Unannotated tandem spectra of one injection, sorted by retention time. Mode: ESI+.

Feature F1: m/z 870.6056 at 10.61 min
484.4325:7
529.3445:2
553.5421:2
599.5853:4
611.6257:2
622.6639:3
665.4603:3
685.8158:100
686.6948:7
703.8622:2
706.9366:2
715.8676:3
725.7102:2
731.9495:4
747.7744:3
749.5668:3
762.5378:3
764.5173:3
765.6799:2
768.4180:2
783.8726:4
785.4298:2
803.7645:15
807.3076:3
812.6567:3
813.7917:2
815.3536:5
820.7531:4
821.8756:8
824.8428:3
826.7122:6
834.7054:4
835.8086:10
839.0773:4
852.7635:9
853.6039:8

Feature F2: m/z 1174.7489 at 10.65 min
226.0833:17
270.0412:14
423.3672:22
560.2389:11
615.3779:11
721.8871:30
747.0441:13
834.7491:47
842.1063:20
846.3621:45
871.6488:43
872.8708:16
886.0919:11
886.8345:31
902.0258:25
926.7555:39
956.3574:14
966.4363:14
974.7848:10
1012.6593:34
1013.4497:36
1080.6898:10
1085.3499:11
1087.9518:12
1088.5691:12
1089.5709:39
1096.0426:11
1099.0068:28
1114.6250:17
1117.0156:51
1124.5234:100
1130.7229:13
1132.3219:40
1142.8429:49
1143.5239:10
1156.7917:50

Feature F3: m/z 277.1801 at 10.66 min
149.1031:1
155.1674:11
163.1649:2
165.0953:5
193.1855:3
203.1941:2
219.2503:1
221.2249:100
235.0658:1
249.2974:6
259.2725:17

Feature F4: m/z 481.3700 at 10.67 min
225.2157:1
345.3387:1
369.4074:1
392.4113:22
393.4169:100
394.4440:40
395.3667:1
421.4817:2
436.3027:1
462.4519:5
463.4551:8
464.5124:2

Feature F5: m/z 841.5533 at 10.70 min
208.2008:8
284.3519:8
385.3310:8
448.4808:15
450.3430:52
455.3575:13
471.4603:11
511.5086:11
551.5583:13
557.6228:13
558.5656:8
563.5992:12
577.5424:8
603.4697:10
634.7466:23
656.8766:100
667.8385:9
695.6589:9
705.5449:13
711.7760:9
737.5707:9
754.0358:23
754.8748:14
756.6509:16
757.4979:15
759.8781:15
760.8541:9
778.7164:12
783.6952:11
796.8916:15
798.5227:8
805.5511:8
806.9463:16
809.7622:23
823.6368:69
824.8325:57

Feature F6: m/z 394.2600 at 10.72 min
128.1105:1
159.1961:1
184.0491:1
207.1144:3
208.1168:3
225.1429:2
280.9602:1
281.1949:4
282.1995:1
308.1971:17
309.1999:56
310.2025:100
339.2844:1
374.2402:5
375.2476:6
376.2498:69
392.2510:3
394.2602:36

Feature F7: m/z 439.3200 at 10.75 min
94.9946:2
149.0595:3
291.8616:2
308.1980:6
309.1996:10
310.2027:16
316.1509:2
375.2467:5
376.2497:24
379.2371:2
383.1423:3
393.2574:18
394.2599:100

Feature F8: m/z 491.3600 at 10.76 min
100.1122:93
207.1127:1
290.1862:1
308.1970:93
374.2438:51
379.2683:3
392.2543:100

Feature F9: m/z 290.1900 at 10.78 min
135.1790:2
149.1660:7
150.1517:4
154.1721:1
171.1805:15
172.1642:4
187.2000:2
189.2365:3
192.2253:2
203.2219:7
205.2382:4
207.2180:19
207.9622:1
216.2507:2
220.2579:3
227.1128:4
231.2072:5
233.2411:8
234.2248:90
235.1088:5
248.3051:4
257.3247:7
258.2900:5
271.2883:77
272.3313:100
273.2484:27
273.9924:2
275.1864:1

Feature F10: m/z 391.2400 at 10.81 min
136.9404:1
188.0820:1
222.1167:1
224.1054:1
289.1782:19
290.1819:1
306.1811:47
307.1849:69
308.1716:1
363.2481:2
373.2343:2
391.2423:100

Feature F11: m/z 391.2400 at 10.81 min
223.1541:4
288.3476:1
289.2891:94
290.0719:4
306.3208:100
307.3051:63
308.2828:8
362.3733:5
363.4293:2
373.3563:6

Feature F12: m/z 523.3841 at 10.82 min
132.1572:100
132.8972:6
291.3642:2
295.2844:3
307.2605:2
317.2640:2
339.2726:2
351.4309:3
353.1990:3
383.2749:2
391.4778:3
393.4248:8
394.4319:6
395.4648:3
405.3985:3
410.2408:9
411.4447:5
435.5158:4
436.4769:9
460.4777:6
461.3759:3
463.5518:7
464.9268:6
467.1765:2
476.7828:2
478.5457:5
479.4569:4
481.3504:3
485.4972:2
487.4577:5
490.9675:4
493.4928:2
504.7321:6
505.3954:48
506.4572:12
507.2409:3

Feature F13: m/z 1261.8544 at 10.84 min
382.0333:29
383.2968:19
493.7386:23
502.9382:32
621.7383:24
771.7725:26
805.1875:18
819.6152:20
828.3668:20
870.9222:26
920.3602:25
921.4684:20
974.9196:42
983.8840:26
985.9084:45
992.6888:40
1003.4875:67
1010.6732:25
1013.3229:20
1035.6420:36
1038.4766:19
1058.9082:56
1091.5674:52
1108.9398:34
1125.4670:20
1141.4752:23
1176.8462:100
1195.5580:42
1201.8281:17
1214.9828:46
1216.2495:60
1218.0615:27
1226.3104:23
1230.7252:37
1244.3094:99
1252.5171:20

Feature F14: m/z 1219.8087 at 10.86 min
236.7424:11
249.1795:18
345.9453:12
354.9795:15
404.8653:11
440.3947:16
457.5080:35
465.2249:11
506.1708:21
541.1775:35
681.8197:18
791.2603:53
833.0629:12
848.8208:56
877.2917:26
942.2849:12
946.7477:41
972.8683:28
981.8486:12
990.0282:17
1021.7688:15
1024.1962:76
1045.7427:29
1079.6547:41
1111.3843:23
1132.9933:100
1134.7483:47
1138.9551:18
1143.1107:23
1157.0869:16
1160.0450:49
1162.2274:37
1163.6195:12
1178.4175:18
1194.5812:33
1202.0607:28

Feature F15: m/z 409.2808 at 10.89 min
96.0806:5
149.1245:3
154.1056:2
203.2345:2
211.2654:1
215.2448:1
221.2599:2
261.1210:2
262.2762:1
273.1399:1
283.2752:3
297.3329:1
311.2123:2
321.2574:2
327.4040:2
333.3408:3
339.3462:3
347.3849:1
352.3764:1
365.4375:4
367.8882:1
374.2826:1
377.4433:2
379.3743:2
391.4803:30
392.4774:100

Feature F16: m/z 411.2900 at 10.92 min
141.0798:3
149.1341:4
181.1717:4
213.1518:3
233.2645:15
263.3279:3
267.3313:4
271.2765:4
279.2842:3
289.2765:5
293.1925:4
309.3854:4
311.3276:3
313.1769:3
323.3320:6
337.2887:15
351.2238:23
352.2809:7
353.3778:10
355.3180:7
365.4104:9
366.3975:8
367.3981:6
368.3913:3
369.2828:4
370.1629:3
375.4023:10
376.4237:7
379.4341:12
381.3864:3
383.3835:5
392.4274:16
393.3720:100
394.4017:24
395.3281:7
396.4836:6

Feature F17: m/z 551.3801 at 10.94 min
142.1605:5
160.1964:13
392.4489:100
393.3392:4
493.5465:2
495.5127:1
519.6035:1
520.6656:2
521.6324:2
532.7151:2
533.5718:43
534.4321:2

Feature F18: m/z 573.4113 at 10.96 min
182.2001:100
182.8938:12
383.4555:2
384.4599:1
392.4258:33
393.3289:1
433.4469:1
441.5242:2
471.4486:1
497.5930:1
513.4665:5
515.4853:3
528.5759:2
529.5333:1
537.5871:1
538.4772:3
539.5619:5
541.5125:3
554.6678:2
555.5867:11
556.5637:5
562.4745:2

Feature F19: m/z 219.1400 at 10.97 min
81.1091:1
135.1308:29
136.1073:2
137.1406:4
149.1483:68
151.1522:3
159.1691:19
160.1038:2
162.1402:7
163.1571:35
172.2052:2
173.2181:11
174.1368:1
175.1672:10
178.1621:6
191.1390:29
201.1982:100
202.2475:11

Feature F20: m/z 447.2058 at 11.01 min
95.0257:1
136.0523:3
140.1430:1
161.0722:1
165.0311:8
230.1027:1
241.0623:3
297.1250:6
335.0799:1
353.1877:43
391.1432:23
447.2055:100

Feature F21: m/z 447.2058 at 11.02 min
136.0573:1
297.3029:3
312.3448:1
335.2713:3
344.4142:4
345.3760:4
353.3474:63
354.0252:5
387.4080:3
391.3359:100
401.4346:1
403.4937:1
411.3856:2
428.4670:4
429.4987:14
430.4882:5
431.2636:8

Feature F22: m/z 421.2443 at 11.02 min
98.0964:2
109.1010:2
121.1012:1
123.0811:2
123.1172:3
135.0808:2
137.0967:2
138.1267:1
140.1433:3
149.0596:4
155.0108:2
235.1193:3
236.1257:1
253.1305:1
291.1940:27
320.1807:1
337.0253:2
337.1859:2
375.2512:9
376.2594:100
393.0846:2

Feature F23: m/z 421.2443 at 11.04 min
235.2412:1
319.3218:100
320.3244:4
337.2788:19
361.4378:1
365.4485:1
375.4361:10
376.4362:23
389.4759:1
393.1587:1
403.4330:9
404.4510:5

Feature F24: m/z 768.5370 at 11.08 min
202.2248:1
302.3539:4
385.4498:29
386.2776:1
467.5655:100
468.7153:2
485.5218:1
585.6050:16
628.7324:3
668.6987:24
709.4885:1
710.7257:2
750.9114:4
751.8434:1

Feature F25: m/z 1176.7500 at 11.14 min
335.0061:28
399.9843:12
410.6558:10
456.1731:9
483.0186:11
558.2117:10
580.5697:14
618.6375:14
720.2889:10
721.2159:14
776.7036:16
798.5280:19
799.6362:16
851.4587:17
863.3539:11
882.5253:23
888.7035:14
892.9637:14
894.6882:24
982.2017:12
1033.6604:16
1038.0271:13
1042.3334:12
1075.9261:16
1090.0958:100
1091.9672:24
1092.8369:26
1119.5485:17
1132.1444:19
1132.8856:22
1138.8077:19
1145.8469:11
1146.9102:46
1149.5479:16
1151.8795:10
1159.8608:32

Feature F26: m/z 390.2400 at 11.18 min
223.1549:3
306.2399:100
307.2187:20
362.3351:6
372.3251:7

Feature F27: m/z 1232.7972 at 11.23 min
236.9252:37
449.6959:26
716.7255:29
718.4713:31
771.1478:37
784.6642:26
796.0093:27
818.6578:36
920.5687:81
936.3318:32
948.8107:52
951.4215:31
952.7366:36
962.9922:23
992.4164:42
1006.8326:24
1039.7488:31
1054.5463:35
1062.4890:36
1069.9813:38
1079.6345:22
1086.6781:34
1098.4784:23
1115.4041:37
1125.7639:26
1131.5798:100
1132.5922:28
1146.9060:88
1156.6041:24
1174.2305:29
1185.2440:42
1195.7449:24
1203.7482:68
1205.7445:23
1215.0048:26
1225.1147:29

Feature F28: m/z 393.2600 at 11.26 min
281.3204:2
308.3214:14
309.3037:10
374.4109:100
375.3965:82

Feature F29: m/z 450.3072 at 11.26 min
125.0423:5
165.8953:5
202.0657:5
208.0143:6
234.2785:5
250.7243:5
308.1969:64
309.7592:6
322.0272:5
374.2451:33
375.2412:6
390.6901:6
392.2539:100
401.3029:5

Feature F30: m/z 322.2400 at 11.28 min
144.1858:2
148.1946:2
154.8361:3
166.1161:3
181.1296:8
210.2233:10
211.0763:2
236.1993:3
254.1844:2
270.8927:2
288.7906:3
293.0869:6
304.3710:100
308.3274:6

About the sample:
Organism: Homo sapiens
Instrument: LTQ Orbitrap Velos
Study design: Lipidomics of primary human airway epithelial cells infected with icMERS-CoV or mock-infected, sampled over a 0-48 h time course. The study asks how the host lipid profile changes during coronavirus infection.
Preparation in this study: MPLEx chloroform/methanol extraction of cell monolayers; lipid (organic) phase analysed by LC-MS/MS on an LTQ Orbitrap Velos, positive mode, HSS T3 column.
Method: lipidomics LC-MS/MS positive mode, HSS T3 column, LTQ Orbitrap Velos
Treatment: icMERS-CoV infection
Material: primary human airway epithelial cells
Time: 48 h
Dataset: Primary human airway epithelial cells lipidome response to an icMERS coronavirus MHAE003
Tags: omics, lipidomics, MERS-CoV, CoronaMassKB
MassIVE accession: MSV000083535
